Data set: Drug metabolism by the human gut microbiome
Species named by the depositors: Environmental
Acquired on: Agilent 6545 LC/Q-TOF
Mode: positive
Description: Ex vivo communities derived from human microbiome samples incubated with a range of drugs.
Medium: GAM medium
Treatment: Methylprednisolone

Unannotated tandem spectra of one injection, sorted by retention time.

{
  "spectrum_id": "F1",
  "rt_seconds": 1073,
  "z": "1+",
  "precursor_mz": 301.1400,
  "mz": [236.7921, 209.0998, 189.1254, 188.0805, 180.0896, 177.9841, 169.0723, 117.9069, 107.0832, 105.0668],
  "intensity": [29, 45, 86, 24, 24, 26, 79, 20, 100, 32]
}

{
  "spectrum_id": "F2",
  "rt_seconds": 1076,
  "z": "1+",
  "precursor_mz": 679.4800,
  "mz": [292.2336, 291.2297, 248.2080, 247.2037, 177.1117, 165.0899, 147.0797, 134.0889, 133.0851, 121.0642],
  "intensity": [32, 33, 39, 51, 17, 20, 21, 17, 100, 34]
}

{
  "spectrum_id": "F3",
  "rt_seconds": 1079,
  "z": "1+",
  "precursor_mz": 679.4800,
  "mz": [292.2332, 291.2302, 248.2082, 247.2045, 177.1114, 165.0909, 147.0798, 134.0882, 133.0851, 121.0637],
  "intensity": [29, 38, 43, 48, 19, 17, 16, 19, 100, 31]
}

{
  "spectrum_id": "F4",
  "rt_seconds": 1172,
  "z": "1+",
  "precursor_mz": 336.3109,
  "mz": [267.0940, 223.1089, 200.0928, 172.0672, 148.1211, 148.0836, 136.0735, 123.0805, 117.0689, 107.0860],
  "intensity": [42, 7, 11, 8, 4, 83, 60, 12, 53, 100]
}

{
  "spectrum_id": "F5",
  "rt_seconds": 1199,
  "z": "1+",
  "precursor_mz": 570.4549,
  "mz": [511.3880, 306.2765, 235.1122, 224.2022, 177.1101, 168.8875, 136.1148, 133.0857, 117.0883, 111.1160],
  "intensity": [10, 13, 21, 9, 21, 18, 11, 100, 10, 10]
}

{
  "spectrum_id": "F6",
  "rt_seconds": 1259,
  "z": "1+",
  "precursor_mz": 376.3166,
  "mz": [343.8839, 317.9521, 250.1339, 177.8510, 162.0977, 161.0912, 158.1043, 135.0888, 131.0667, 120.0913],
  "intensity": [37, 13, 11, 24, 84, 100, 68, 17, 97, 93]
}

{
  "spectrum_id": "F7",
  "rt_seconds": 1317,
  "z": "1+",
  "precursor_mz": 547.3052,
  "mz": [237.0888, 211.1089, 209.0935, 197.0943, 187.0733, 173.0585, 171.0743, 157.0635, 153.0711, 111.1167],
  "intensity": [66, 69, 43, 89, 100, 48, 53, 52, 54, 64]
}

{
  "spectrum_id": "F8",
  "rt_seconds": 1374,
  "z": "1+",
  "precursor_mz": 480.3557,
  "mz": [448.3310, 433.2996, 253.0580, 251.1084, 228.0727, 227.0139, 224.0777, 223.0753, 210.1420, 205.1003],
  "intensity": [15, 14, 10, 10, 14, 13, 15, 100, 19, 16]
}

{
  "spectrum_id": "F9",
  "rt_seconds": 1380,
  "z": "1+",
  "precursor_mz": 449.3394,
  "mz": [235.1038, 225.0866, 224.1009, 224.0809, 197.0978, 189.0506, 187.0746, 171.1152, 166.0742, 155.0826],
  "intensity": [51, 100, 32, 33, 34, 31, 69, 72, 33, 54]
}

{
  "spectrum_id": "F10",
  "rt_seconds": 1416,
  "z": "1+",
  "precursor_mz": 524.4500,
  "mz": [516.6160, 466.4686, 464.3297, 460.1271, 299.0906, 283.2604, 208.0790, 185.0911, 182.1452, 151.0955],
  "intensity": [26, 32, 25, 31, 51, 100, 31, 49, 32, 22]
}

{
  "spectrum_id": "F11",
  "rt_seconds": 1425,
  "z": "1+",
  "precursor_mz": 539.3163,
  "mz": [251.1066, 247.1083, 239.1038, 237.0882, 233.0972, 225.0904, 224.0802, 208.0868, 187.0759, 157.0645],
  "intensity": [100, 21, 25, 19, 21, 66, 20, 28, 33, 24]
}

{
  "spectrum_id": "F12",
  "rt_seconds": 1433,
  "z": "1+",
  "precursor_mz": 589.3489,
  "mz": [325.0576, 281.2939, 251.1094, 238.8749, 235.0739, 224.0800, 197.0938, 160.0421, 155.0330, 127.0375],
  "intensity": [8, 10, 6, 7, 12, 9, 6, 12, 100, 13]
}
